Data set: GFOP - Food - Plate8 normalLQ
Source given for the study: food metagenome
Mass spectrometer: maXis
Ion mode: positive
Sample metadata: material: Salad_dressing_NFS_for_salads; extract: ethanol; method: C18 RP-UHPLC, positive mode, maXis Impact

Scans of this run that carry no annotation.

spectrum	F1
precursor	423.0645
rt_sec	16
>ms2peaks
185.0412   213
203.0527   624
204.0547   35
365.1058   1000
366.1086   112
367.1123   25

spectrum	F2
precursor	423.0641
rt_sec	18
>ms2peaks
185.0412   224
203.0533   634
204.0549   44
238.0690   21
244.0759   50
245.0647   27
247.0723   26
274.0911   28
365.1058   1000
366.1068   116

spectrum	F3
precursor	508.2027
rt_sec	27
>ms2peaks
120.0807   866
121.0842   79
131.0492   35
149.0594   56
166.0861   1000
167.0897   120

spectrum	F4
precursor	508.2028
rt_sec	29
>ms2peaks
120.0809   874
121.0840   88
131.0492   40
149.0596   68
166.0862   1000
167.0896   124

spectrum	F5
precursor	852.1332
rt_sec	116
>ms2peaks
158.0966   191
159.0996   26
188.0711   50
214.0861   188
215.0886   37
231.1124   1000
232.1155   171
622.0288   481
623.0295   66

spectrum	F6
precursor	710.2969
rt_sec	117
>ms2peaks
96.0057   158
158.0985   200
180.0794   98
214.0908   109
231.1132   359
253.0943   1000
254.1013   102
342.0669   91
360.0948   97
365.1140   50
499.1682   107
517.1724   130
622.0302   137

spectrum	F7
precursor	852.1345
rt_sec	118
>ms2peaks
158.0964   190
159.0984   22
188.0691   51
214.0862   188
215.0901   21
231.1126   1000
232.1152   158
622.0295   455
623.0341   65

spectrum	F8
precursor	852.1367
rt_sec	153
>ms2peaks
158.0951   157
159.1035   24
188.0705   89
214.0861   201
215.0891   21
231.1125   1000
232.1167   211
622.0294   606
623.0327   110

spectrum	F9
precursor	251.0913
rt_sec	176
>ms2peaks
91.0550   76
117.0369   50
117.0707   63
118.0436   64
119.0495   410
136.0492   56
141.0530   118
147.0448   404
148.0513   91
149.0236   67
151.0379   54
157.0370   121
162.0332   49
163.0376   62
164.0495   105
175.0387   1000
176.0443   165
179.0708   200
190.0587   52
192.0430   90
207.0660   438
208.0379   52
208.0672   57
235.0614   75
251.0924   682

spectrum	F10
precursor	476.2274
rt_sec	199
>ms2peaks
86.0963   23
145.0292   26
158.1187   66
177.0542   92
204.1215   21
221.0808   1000
222.0856   121
249.1092   180
250.1110   22
277.1177   23
417.1529   57
476.2301   22

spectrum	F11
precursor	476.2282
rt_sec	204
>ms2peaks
145.0294   55
177.0560   120
206.0551   29
221.0805   1000
222.0852   114
223.0838   22
262.1271   30
417.1542   74
418.1535   24
476.2305   30

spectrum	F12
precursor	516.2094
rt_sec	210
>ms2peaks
135.0442   196
136.0518   20
136.0639   21
148.0617   385
149.0597   32
160.0627   15
162.0778   9
185.0834   14
202.1089   108
203.1079   18
220.1186   267
221.1231   35
516.2092   1000

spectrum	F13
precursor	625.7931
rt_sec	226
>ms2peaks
127.0397   20
145.0497   38
393.9694   31
415.9759   26
455.9873   21
475.9939   28
477.9887   40
478.9930   24
535.7621   79
536.2631   44
540.0043   88
541.0096   75
558.0197   37
559.0170   36
592.3854   110
593.3903   39
616.7866   155
617.2899   103
617.7905   47
622.0289   558
623.0322   1000
624.0316   157

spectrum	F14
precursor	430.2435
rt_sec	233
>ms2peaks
99.0447   22
102.0935   46
115.0374   61
123.1164   145
124.1162   26
144.0572   20
159.0643   273
160.0679   33
176.0899   65
192.1031   30
198.0982   21
216.1234   1000
217.1252   133
218.1276   25
228.1276   23
242.1319   50
302.0866   25
427.3431   38
430.2474   83

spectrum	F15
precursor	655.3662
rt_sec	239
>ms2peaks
86.0972   21
89.0588   36
133.0861   66
183.1478   22
189.0867   61
195.1126   28
217.0809   186
218.0841   21
229.1549   390
230.1578   64
312.1551   23
326.2076   1000
327.2111   218
330.1660   62
368.1804   46
427.2182   38

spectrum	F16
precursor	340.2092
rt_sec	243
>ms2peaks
107.0495   36
113.1081   116
123.1151   51
130.0623   43
141.1032   293
143.0734   116
144.0785   119
156.0830   62
158.0956   1000
159.0915   48
168.0800   248
170.0579   93
170.0973   188
185.1084   163
196.0760   109
202.1086   36
214.0864   48
282.1394   37

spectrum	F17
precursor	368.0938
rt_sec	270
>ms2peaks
98.9750   97
107.0548   53
124.9911   84
135.0445   1000
136.0479   141
143.0031   69
158.9949   118
161.0170   52
175.1213   118
177.0061   130
203.0227   142
203.0768   53
219.0164   86
221.1326   133
237.0291   92

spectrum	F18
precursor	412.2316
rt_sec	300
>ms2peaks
136.0615   1000
137.0597   320
412.2337   413

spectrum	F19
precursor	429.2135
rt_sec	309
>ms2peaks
110.0614   43
119.0867   48
123.0437   82
137.0594   584
138.0626   51
145.0529   57
150.0785   106
153.0409   1000
154.0258   73
167.0714   47
179.0706   108
202.1049   70
427.3428   71

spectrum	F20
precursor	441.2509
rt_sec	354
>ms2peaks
137.0477   1000
138.0479   111
202.1075   59

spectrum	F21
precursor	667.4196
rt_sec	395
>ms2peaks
227.0715   23
299.1627   23
312.1587   77
334.1391   33
345.2037   1000
346.2074   215
347.2094   25
359.1829   340
360.1873   60
622.0289   126

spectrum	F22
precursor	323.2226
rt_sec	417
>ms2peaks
83.0867   78
122.0340   48
129.1263   107
137.0595   1000
138.0627   115
143.0854   39

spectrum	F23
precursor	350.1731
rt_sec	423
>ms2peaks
81.0710   26
107.0853   42
115.0400   44
123.1155   84
124.1120   472
125.1154   67
136.0522   1000
137.0585   81
138.0483   188
162.0687   60
189.1645   23
218.1293   29

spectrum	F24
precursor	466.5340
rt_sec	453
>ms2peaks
214.2518   42
466.5354   1000

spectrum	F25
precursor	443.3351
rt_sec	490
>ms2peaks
441.3551   392
443.3349   1000

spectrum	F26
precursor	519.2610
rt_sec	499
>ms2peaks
251.0457   65
307.1099   111
363.1728   195
364.1778   37
419.2352   61
519.2616   1000

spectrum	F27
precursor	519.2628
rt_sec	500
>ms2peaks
251.0474   115
307.1076   191
308.1208   65
363.1741   190
364.1731   74
419.2362   54
519.2618   1000

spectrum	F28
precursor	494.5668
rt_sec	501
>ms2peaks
184.8286   18
251.0479   70
307.1087   203
308.0899   19
308.1193   32
363.1737   336
364.1760   67
365.1089   20
419.2358   69
420.2368   20
441.2184   72
492.5476   36
494.5660   1000

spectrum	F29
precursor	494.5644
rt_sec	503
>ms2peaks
242.2872   17
251.0462   56
270.3131   27
298.3460   25
307.1091   89
363.1701   127
364.1735   39
365.1049   18
419.2463   40
420.2365   16
441.2170   33
492.5522   46
494.5663   1000

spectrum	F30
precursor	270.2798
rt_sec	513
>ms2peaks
102.0897   60
116.1045   59
228.2318   112
270.2778   1000

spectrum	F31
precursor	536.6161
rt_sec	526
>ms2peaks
195.0884   94
203.0497   68
365.1094   132
536.6150   1000

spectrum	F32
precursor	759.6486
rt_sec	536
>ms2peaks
86.0975   23
184.0732   1000
185.0784   67
240.2315   829
241.2360   160
365.1046   56
520.4227   206
521.4232   62
522.4235   28
759.6466   281

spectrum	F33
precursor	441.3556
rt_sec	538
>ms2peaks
438.5058   143
439.5056   82
441.3554   1000

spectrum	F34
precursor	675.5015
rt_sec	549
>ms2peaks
365.0993   40
366.1188   23
673.5172   39
675.5011   1000

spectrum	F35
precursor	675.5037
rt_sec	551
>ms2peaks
365.1022   55
575.5046   27
675.5022   1000

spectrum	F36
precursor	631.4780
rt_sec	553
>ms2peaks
365.1058   13
631.4753   1000

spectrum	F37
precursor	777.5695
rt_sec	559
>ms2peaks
146.9821   42
184.0728   338
240.2346   18
365.1041   59
435.0273   20
591.5341   47
592.5385   18
774.6001   38
775.6010   41
777.5693   1000

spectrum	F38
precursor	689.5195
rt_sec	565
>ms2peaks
365.1055   23
689.5192   1000

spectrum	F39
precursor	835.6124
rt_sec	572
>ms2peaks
184.0732   121
185.0749   21
240.2345   95
241.2358   25
365.1050   42
651.5383   19
653.5429   29
747.4891   29
782.5624   22
833.6636   55
835.6118   1000

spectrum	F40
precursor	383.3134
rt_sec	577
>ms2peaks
382.4415   372
383.3108   1000
383.4467   137

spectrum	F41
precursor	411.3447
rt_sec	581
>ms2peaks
410.4700   68
411.3440   1000
411.4786   41

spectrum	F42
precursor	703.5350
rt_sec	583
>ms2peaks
117.0909   14
184.0733   18
355.0650   11
365.1053   76
366.1060   12
703.5338   1000

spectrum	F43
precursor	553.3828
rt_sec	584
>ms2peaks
333.1837   99
365.1062   132
550.6278   286
551.6304   207
553.3809   1000

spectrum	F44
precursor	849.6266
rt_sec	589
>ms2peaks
175.1333   18
184.0730   25
184.1728   41
315.2911   15
365.1083   39
366.1059   15
605.5397   22
849.6284   1000

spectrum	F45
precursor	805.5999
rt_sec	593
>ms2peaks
146.9824   25
184.0742   28
203.0529   8
212.2006   46
213.2043   6
365.1086   28
594.4406   8
603.5406   11
625.5212   20
626.5232   7
749.5201   13
801.7761   9
802.0388   16
802.2828   9
803.5853   6
805.6019   1000

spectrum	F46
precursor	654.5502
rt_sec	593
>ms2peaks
85.1022   400
99.1177   473
117.0930   395
169.1962   980
213.2211   703
271.2638   1000
365.1071   488

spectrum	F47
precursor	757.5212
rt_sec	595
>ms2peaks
184.0733   1000
185.0763   37
240.2321   280
241.2345   41
520.4202   74
521.4220   33
757.5192   81

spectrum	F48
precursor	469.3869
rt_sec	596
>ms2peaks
298.3376   11
466.5342   418
467.5383   228
469.3873   1000

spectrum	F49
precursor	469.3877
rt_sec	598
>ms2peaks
214.2579   8
270.3163   13
466.5349   281
467.5396   182
469.3872   1000

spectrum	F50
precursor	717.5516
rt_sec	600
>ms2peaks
108.0861   19
115.0758   17
157.1231   20
184.0726   18
262.2523   86
263.2561   31
268.2649   21
280.2651   25
339.2874   17
365.1074   25
439.3797   22
504.4733   18
575.5005   26
577.5279   30
578.5180   16
717.5485   1000

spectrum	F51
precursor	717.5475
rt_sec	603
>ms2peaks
117.0913   5
184.0739   13
339.2859   5
365.1131   5
575.4994   9
577.5190   9
579.5229   9
717.5483   1000
